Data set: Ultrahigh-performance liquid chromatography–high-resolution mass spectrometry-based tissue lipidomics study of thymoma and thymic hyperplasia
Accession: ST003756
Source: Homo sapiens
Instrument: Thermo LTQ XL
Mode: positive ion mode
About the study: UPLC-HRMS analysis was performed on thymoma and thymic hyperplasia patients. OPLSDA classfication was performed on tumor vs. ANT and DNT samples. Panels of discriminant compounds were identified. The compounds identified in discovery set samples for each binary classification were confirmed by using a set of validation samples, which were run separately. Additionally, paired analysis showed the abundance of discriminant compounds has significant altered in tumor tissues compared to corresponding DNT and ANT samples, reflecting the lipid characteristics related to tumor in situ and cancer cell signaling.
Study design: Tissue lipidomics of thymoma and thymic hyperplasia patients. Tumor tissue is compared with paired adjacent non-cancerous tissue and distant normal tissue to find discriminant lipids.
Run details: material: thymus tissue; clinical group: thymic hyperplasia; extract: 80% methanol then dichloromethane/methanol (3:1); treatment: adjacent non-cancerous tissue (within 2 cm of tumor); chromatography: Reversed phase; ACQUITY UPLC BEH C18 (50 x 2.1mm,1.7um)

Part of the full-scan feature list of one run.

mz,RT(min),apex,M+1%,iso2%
874.481,16.79,1.4e4,-,-
958.877,16.79,1.3e4,72,-
875.977,16.79,1.3e4,-,-
875.104,16.79,1.2e4,-,-
212.446,16.79,1.2e4,-,-
882.748,16.79,9.6e3,-,-
256.264,16.79,8.5e3,-,-
793.221,16.79,8.1e3,-,-
294.577,16.79,8.0e3,-,-
283.742,16.80,7.0e4,-,-
930.836,16.80,6.6e4,-,-
918.808,16.80,2.3e4,-,-
966.095,16.80,1.7e4,-,-
874.549,16.80,1.7e4,177,-
1045.852,16.80,1.7e4,83,-
339.334,16.80,1.5e4,-,-
618.302,16.80,1.3e4,-,-
283.548,16.80,8.8e3,-,-
275.278,16.80,8.3e3,-,-
942.844,16.80,7.8e3,-,-
190.836,16.80,7.5e3,-,-
853.725,16.81,6.6e4,-,-
901.835,16.81,6.2e4,-,-
875.712,16.81,4.1e4,-,-
874.912,16.81,3.9e4,-,-
384.339,16.81,3.3e4,-,-
429.379,16.81,2.3e4,-,-
273.494,16.81,2.0e4,-,-
875.030,16.81,1.6e4,-,-
601.485,16.81,1.4e4,-,-
241.528,16.81,1.3e4,-,-
848.647,16.81,1.3e4,-,-
848.704,16.81,1.3e4,-,-
100.092,16.81,1.3e4,-,-
225.454,16.81,1.1e4,-,-
137.045,16.81,9.3e3,-,-
905.754,16.83,6.5e4,57,27
198.307,16.83,6.0e4,-,-
922.731,16.83,3.5e4,-,-
901.765,16.83,3.3e4,-,-
